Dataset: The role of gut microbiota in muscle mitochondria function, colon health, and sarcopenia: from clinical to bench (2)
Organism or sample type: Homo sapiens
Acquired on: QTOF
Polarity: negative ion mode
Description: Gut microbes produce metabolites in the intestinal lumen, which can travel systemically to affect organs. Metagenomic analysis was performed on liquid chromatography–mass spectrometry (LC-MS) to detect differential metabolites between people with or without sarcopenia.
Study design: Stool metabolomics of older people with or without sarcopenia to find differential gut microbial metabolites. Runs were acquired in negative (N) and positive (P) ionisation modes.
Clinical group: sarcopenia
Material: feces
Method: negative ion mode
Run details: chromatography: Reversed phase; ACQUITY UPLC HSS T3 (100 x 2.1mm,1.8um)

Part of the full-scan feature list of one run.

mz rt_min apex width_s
671.289 4.70 3.3e2 7
305.149 4.71 4.4e2 2
268.953 4.71 2.8e2 3
289.159 4.71 2.8e2 3
357.101 4.72 4.3e2 2
239.129 4.72 4.9e2 5
369.985 4.72 4.6e2 2
709.250 4.73 1.0e3 6
647.259 4.73 8.1e2 7
461.191 4.73 7.0e2 5
367.988 4.73 5.9e2 3
323.962 4.73 4.5e2 3
333.144 4.73 3.3e2 4
611.283 4.74 9.8e2 7
690.245 4.74 8.5e2 7
907.456 4.74 7.6e2 3
605.296 4.74 7.3e2 6
334.141 4.74 4.9e2 7
353.126 4.75 5.0e2 3
415.118 4.75 3.8e2 2
725.219 4.76 3.6e2 5
732.207 4.76 3.3e2 3
484.207 4.77 6.9e2 4
465.247 4.77 5.8e2 3
223.097 4.77 4.2e2 2
355.103 4.77 3.4e2 2
179.108 4.77 3.9e2 2
597.272 4.78 3.7e2 7
184.878 4.78 3.2e2 7
439.140 4.79 7.8e2 3
416.150 4.79 6.4e2 6
981.015 4.79 3.5e2 81
180.831 4.79 2.8e2 4
573.270 4.82 5.3e2 3
331.119 4.82 3.9e2 2
203.886 4.82 3.9e2 7
122.894 4.82 3.3e2 5
189.957 4.83 4.3e2 25
203.832 4.84 7.6e2 65
160.812 4.84 3.9e2 3
387.183 4.85 1.1e3 4
619.311 4.85 5.7e2 10
115.077 4.86 5.8e2 38
343.118 4.86 4.3e2 3
479.227 4.88 4.6e2 2
484.207 4.88 2.6e2 5
194.956 4.89 4.3e2 31
413.163 4.89 4.1e2 6
395.210 4.89 4.0e2 5
229.083 4.89 3.9e2 2
78.960 4.89 3.7e2 2
376.102 4.89 3.1e2 2
119.037 4.89 2.8e2 2
181.838 4.89 2.3e2 4
281.102 4.90 4.8e2 2
103.920 4.90 3.7e2 12
254.948 4.91 3.6e2 13
197.930 4.91 2.6e2 2
158.847 4.92 4.4e2 53
287.056 4.92 4.0e2 2
656.298 4.92 3.3e2 7
165.913 4.92 3.2e2 17
139.113 4.92 7.7e2 5
364.140 4.92 6.2e2 3
337.120 4.92 4.1e2 2
232.058 4.92 3.2e2 5
339.109 4.92 3.2e2 6
301.145 4.93 9.5e2 3
113.097 4.93 8.0e2 30
255.150 4.93 7.3e2 3
331.122 4.93 5.5e2 3
287.176 4.93 4.4e2 2
351.017 4.93 3.7e2 6
331.165 4.93 3.7e2 2
359.116 4.93 3.6e2 2
399.168 4.93 3.5e2 2
241.144 4.93 3.1e2 7
655.296 4.94 7.9e2 10
117.929 4.94 3.9e2 9
268.953 4.94 3.5e2 15
367.175 4.95 4.6e2 2
415.889 4.95 3.3e2 3
413.891 4.96 4.5e2 3
533.309 4.96 4.4e2 3
352.057 4.97 6.1e2 5
201.889 4.97 5.3e2 39
363.943 4.97 3.6e2 19
223.096 4.98 3.6e2 5
413.199 4.99 1.2e3 3
281.248 4.99 2.7e2 14
173.013 5.00 4.3e2 18
222.830 5.01 5.2e2 9
583.293 5.01 3.8e2 4
167.071 5.02 5.2e2 2
565.320 5.02 4.0e2 4
183.103 5.03 4.9e2 3
427.269 5.05 5.4e2 2
245.139 5.05 2.4e2 4
349.002 5.06 8.4e2 12
283.025 5.06 6.7e2 5
103.920 5.06 2.9e2 4
285.041 5.07 7.0e2 7
409.189 5.07 5.0e2 2
371.169 5.07 2.9e2 2
317.952 5.07 6.7e2 3
215.069 5.07 5.0e2 2
461.190 5.07 4.3e2 3
383.153 5.07 4.0e2 5
273.170 5.07 3.8e2 10
319.948 5.08 4.1e2 2
247.155 5.08 3.6e2 22
122.894 5.08 3.0e2 8
220.846 5.09 6.2e2 59
565.321 5.09 5.1e2 3
238.073 5.09 4.9e2 3
243.160 5.12 4.8e2 50
299.980 5.12 3.0e2 3
197.930 5.12 2.7e2 7
129.092 5.12 4.4e2 6
532.275 5.12 4.1e2 2
427.269 5.14 1.1e3 3
403.224 5.14 6.2e2 3
304.077 5.15 9.8e2 4
184.879 5.15 3.1e2 4
447.205 5.16 6.7e2 3
390.057 5.16 5.0e2 3
215.129 5.16 4.3e2 5
363.942 5.16 3.3e2 4
437.972 5.16 1.1e3 4
374.087 5.16 1.0e3 3
473.948 5.16 9.7e2 3
475.945 5.16 9.6e2 3
401.995 5.16 8.3e2 3
439.969 5.16 6.7e2 3
311.092 5.17 6.6e2 4
213.113 5.17 5.0e2 19
268.953 5.18 4.0e2 10
393.194 5.19 6.4e2 8
222.832 5.20 5.6e2 56
569.313 5.21 4.1e2 4
491.285 5.21 4.0e2 7
173.013 5.21 4.0e2 17
254.949 5.21 4.2e2 13
255.121 5.23 2.9e2 5
629.258 5.24 4.3e2 2
583.256 5.24 3.8e2 3
168.030 5.25 6.3e2 10
379.082 5.25 5.3e2 4
224.062 5.25 3.6e2 8
281.248 5.26 2.8e2 5
381.227 5.27 8.8e2 3
385.185 5.28 7.2e2 3
193.816 5.29 5.4e2 233
233.057 5.29 5.1e2 3
251.067 5.29 4.6e2 2
413.163 5.29 3.6e2 3
243.123 5.29 2.8e2 3
143.992 5.29 2.7e2 4
373.186 5.30 6.1e2 3
425.253 5.30 5.5e2 2
401.208 5.30 3.7e2 2
350.909 5.30 3.4e2 2
209.079 5.31 8.9e2 3
285.065 5.31 7.8e2 2
289.914 5.31 4.9e2 2
287.917 5.31 4.4e2 2
201.834 5.31 1.1e3 105
467.264 5.31 4.6e2 2
288.040 5.31 4.4e2 2
115.077 5.32 1.0e3 4
119.947 5.32 5.5e2 137
268.954 5.33 4.0e2 7
333.945 5.33 2.5e2 3
313.164 5.33 2.3e2 3
215.129 5.34 3.1e2 8
310.024 5.35 8.7e2 3
207.019 5.35 8.1e2 3
321.110 5.35 7.2e2 2
269.010 5.35 6.2e2 3
291.936 5.35 5.7e2 2
312.998 5.35 5.3e2 3
369.913 5.36 6.2e2 3
313.896 5.36 4.1e2 3
283.006 5.36 4.0e2 2
445.189 5.36 1.1e3 3
261.813 5.36 3.1e2 28
211.134 5.37 3.5e2 2
381.227 5.38 6.0e2 2
103.977 5.38 3.5e2 3
369.227 5.38 3.3e2 4
567.298 5.38 3.1e2 4
607.312 5.39 5.7e2 3
299.979 5.39 4.2e2 18
367.211 5.39 3.7e2 2
297.983 5.40 5.7e2 24
585.271 5.40 4.4e2 7
343.212 5.41 5.4e2 8
329.232 5.41 3.1e2 2
581.277 5.42 7.7e2 5
217.851 5.43 5.1e2 179
611.286 5.43 5.0e2 3
407.279 5.43 3.8e2 4
216.880 5.43 2.7e2 9
200.905 5.45 2.6e2 6
675.302 5.46 4.6e2 2
241.144 5.46 4.5e2 40
485.220 5.46 3.6e2 5
379.212 5.47 7.2e2 3
225.113 5.48 8.5e2 4
181.123 5.48 2.8e2 3
249.977 5.49 3.6e2 16
413.199 5.49 3.5e2 5
194.956 5.50 5.0e2 129
119.037 5.50 2.8e2 7
261.170 5.51 4.0e2 10
433.898 5.51 1.2e3 3
387.201 5.51 1.2e3 4
165.019 5.51 1.1e3 4
153.129 5.51 5.8e2 3
491.912 5.51 3.7e2 2
215.129 5.51 3.7e2 4
607.312 5.52 3.9e2 2
435.897 5.52 3.7e2 2
407.278 5.52 3.6e2 2
138.019 5.52 3.0e2 4
405.263 5.53 5.5e2 4
287.611 5.54 4.3e2 4
531.294 5.54 3.8e2 2
581.277 5.54 2.6e2 2
197.930 5.55 3.5e2 5
415.142 5.56 4.7e2 4
191.035 5.56 6.9e2 3
216.880 5.56 3.3e2 9
78.959 5.57 3.2e2 4
206.975 5.58 3.9e2 9
166.865 5.59 5.3e2 88
143.991 5.59 3.4e2 11
198.808 5.60 2.9e2 3
201.888 5.61 3.7e2 7
385.168 5.61 3.6e2 3
192.958 5.61 1.1e3 93
197.118 5.61 3.6e2 2
127.871 5.61 3.2e2 6
256.822 5.64 5.3e2 170
157.086 5.64 3.0e2 3
223.841 5.65 8.8e2 66
78.959 5.65 3.6e2 6
363.216 5.65 3.4e2 2
127.113 5.66 9.0e2 38
466.265 5.66 4.9e2 5
439.246 5.66 4.0e2 3
373.096 5.69 6.6e2 4
369.227 5.69 2.4e2 2
153.129 5.70 3.9e2 2
184.877 5.70 2.7e2 9
314.030 5.71 9.4e2 3
433.881 5.71 6.0e2 3
489.897 5.71 4.0e2 2
413.255 5.72 4.3e2 3
401.162 5.72 3.6e2 3
115.040 5.73 6.1e2 4
364.940 5.74 1.1e3 3
293.138 5.74 9.0e2 2
158.847 5.74 4.7e2 27
160.110 5.75 7.2e2 3
366.938 5.75 6.9e2 3
220.094 5.75 5.3e2 3
174.089 5.75 4.1e2 3
286.103 5.75 3.2e2 2
103.977 5.75 3.1e2 7
443.256 5.75 6.6e2 4
218.079 5.75 6.2e2 3
116.051 5.75 4.5e2 2
470.273 5.75 4.3e2 2
529.281 5.75 4.0e2 3
183.139 5.76 4.3e2 5
283.118 5.77 5.7e2 2
351.993 5.77 4.3e2 2
311.998 5.77 3.4e2 5
443.173 5.78 5.9e2 6
315.128 5.78 3.6e2 13
499.916 5.78 3.4e2 4
249.110 5.79 5.6e2 3
216.881 5.79 3.7e2 4
243.160 5.79 3.4e2 15
351.067 5.80 4.3e2 2
209.905 5.80 4.1e2 7
114.934 5.80 2.7e2 3
201.149 5.80 1.1e3 4
645.290 5.81 1.1e3 3
397.168 5.81 4.4e2 16
143.991 5.82 3.3e2 4
218.007 5.82 2.8e2 3
253.124 5.84 3.0e2 3
443.255 5.85 5.5e2 4
461.948 5.85 4.8e2 2
429.193 5.85 3.7e2 2
423.974 5.85 9.5e2 3
606.299 5.85 3.8e2 6
371.188 5.85 3.5e2 2
596.286 5.85 3.5e2 2
342.097 5.85 3.3e2 2
581.278 5.85 3.2e2 3
262.620 5.86 5.8e2 5
599.260 5.86 4.3e2 2
983.989 5.86 3.5e2 70
526.247 5.87 6.7e2 4
405.264 5.88 7.4e2 3
392.228 5.88 7.0e2 4
365.209 5.88 5.8e2 6
583.292 5.88 4.1e2 4
569.313 5.90 3.9e2 8
610.357 5.90 3.8e2 2
78.960 5.90 3.0e2 4
567.297 5.92 4.4e2 31
605.296 5.93 7.8e2 9
414.230 5.93 4.7e2 3
258.819 5.95 5.3e2 163
257.175 5.95 4.2e2 56
513.286 5.95 4.1e2 6
199.764 5.95 3.4e2 5
520.908 5.95 3.1e2 11
254.948 5.96 4.0e2 5
197.930 5.96 3.4e2 5
313.995 5.97 3.3e2 10
221.798 5.97 2.4e2 4
301.201 5.98 1.1e3 4
427.178 5.98 7.7e2 4
186.121 5.98 3.4e2 9
261.813 5.98 2.9e2 6
253.827 6.00 4.0e2 109
316.134 6.00 8.0e2 60
546.303 6.00 7.9e2 3
257.082 6.00 5.3e2 3
311.998 6.00 4.8e2 17
584.249 6.01 8.9e2 3
951.589 6.01 5.2e2 2
564.224 6.01 5.0e2 2
241.793 6.01 3.8e2 15
143.991 6.01 2.9e2 13
981.015 6.01 2.9e2 8
503.337 6.03 4.7e2 2
251.126 6.05 1.1e3 3
354.008 6.05 9.5e2 3
389.985 6.05 5.6e2 3
356.005 6.05 6.4e2 3
391.982 6.05 5.1e2 2
167.144 6.05 4.3e2 4
575.324 6.05 4.1e2 14
179.841 6.05 3.6e2 5
565.280 6.05 3.0e2 3
768.860 6.05 2.8e2 5
511.301 6.06 8.0e2 3
330.086 6.06 6.7e2 3
172.883 6.06 3.0e2 4
218.006 6.07 4.0e2 14
363.941 6.07 3.2e2 15
413.199 6.07 3.1e2 3
125.874 6.08 3.7e2 15
269.136 6.09 3.2e2 9
255.764 6.09 2.6e2 5
405.263 6.10 3.9e2 2
184.876 6.10 3.0e2 4
528.243 6.10 5.4e2 2
222.831 6.10 4.9e2 12
255.159 6.10 3.7e2 10
254.948 6.10 3.2e2 13
421.258 6.11 9.7e2 4
397.167 6.14 5.8e2 4
182.930 6.14 2.7e2 7
287.222 6.15 3.9e2 2
315.127 6.15 6.4e2 16
103.977 6.15 3.5e2 15
443.255 6.18 7.2e2 3
551.303 6.19 9.8e2 12
114.934 6.19 3.3e2 10
119.037 6.19 3.3e2 3
168.914 6.19 3.0e2 7
110.984 6.20 3.8e2 2
197.930 6.21 3.5e2 15
413.199 6.22 8.6e2 4
129.092 6.22 7.5e2 3
243.160 6.22 4.0e2 22
159.045 6.23 8.0e2 4
316.635 6.23 2.5e2 9
204.030 6.24 5.9e2 4
981.016 6.25 3.6e2 12
552.306 6.25 3.4e2 11
110.984 6.25 2.9e2 7
463.232 6.26 6.7e2 3
371.189 6.26 6.5e2 5
299.185 6.26 3.3e2 4
158.846 6.26 3.2e2 2
324.062 6.27 5.1e2 3
143.991 6.27 3.6e2 18
255.159 6.28 3.8e2 5
121.029 6.28 3.5e2 3
222.833 6.29 5.3e2 6
177.845 6.29 3.5e2 17
139.112 6.29 5.1e2 2
